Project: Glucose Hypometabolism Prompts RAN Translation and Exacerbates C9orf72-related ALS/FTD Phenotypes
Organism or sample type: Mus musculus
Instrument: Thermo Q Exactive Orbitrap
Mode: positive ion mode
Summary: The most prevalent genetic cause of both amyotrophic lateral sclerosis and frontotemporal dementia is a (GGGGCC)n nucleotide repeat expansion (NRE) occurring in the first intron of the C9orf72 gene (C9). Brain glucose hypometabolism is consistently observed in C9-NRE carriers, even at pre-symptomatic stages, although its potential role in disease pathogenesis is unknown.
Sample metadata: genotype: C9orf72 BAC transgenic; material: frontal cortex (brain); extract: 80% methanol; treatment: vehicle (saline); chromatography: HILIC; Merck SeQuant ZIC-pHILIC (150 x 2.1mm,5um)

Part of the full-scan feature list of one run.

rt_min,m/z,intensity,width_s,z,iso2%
12.86,300.891,2.4e4,14,-,-
12.88,273.047,9.2e4,19,-,-
12.88,310.168,2.3e4,15,-,-
12.90,380.111,2.8e4,25,-,-
12.90,260.052,2.7e4,16,-,-
12.90,305.133,2.4e4,15,-,-
12.90,185.114,2.3e4,37,-,-
12.92,199.131,3.3e4,20,-,-
12.94,309.164,1.7e5,19,-,-
12.94,189.149,7.5e4,14,-,-
12.94,346.123,7.1e4,11,-,-
12.94,161.128,4.7e4,18,-,-
12.96,190.097,6.1e4,60,-,-
12.96,431.176,4.5e4,13,-,-
12.96,152.081,4.1e4,113,-,-
12.96,100.039,2.6e4,336,-,-
12.96,209.128,2.6e4,20,-,-
12.99,405.160,8.0e4,15,-,-
12.99,364.088,5.0e4,14,-,-
12.99,364.083,4.4e4,10,-,-
12.99,462.041,3.2e4,11,-,-
13.01,727.121,1.7e5,9,1,-
13.01,442.041,4.9e4,14,-,-
13.01,422.104,4.7e4,12,-,-
13.01,178.105,4.1e4,47,-,-
13.01,329.073,4.1e4,14,-,-
13.01,749.102,3.9e4,9,-,-
13.01,506.004,3.9e4,12,-,-
13.01,188.128,3.4e4,328,-,-
13.01,230.230,3.0e4,323,-,-
13.01,505.083,2.4e4,9,-,-
13.03,144.138,8.4e4,52,-,-
13.03,189.146,4.8e4,14,-,-
13.03,298.186,4.5e4,29,-,-
13.03,204.122,4.3e4,169,-,-
13.03,402.020,4.3e4,12,-,-
13.03,216.160,3.2e4,326,-,-
13.03,243.157,2.4e4,15,-,-
13.05,262.050,6.9e4,20,-,-
13.05,248.169,6.3e4,167,-,-
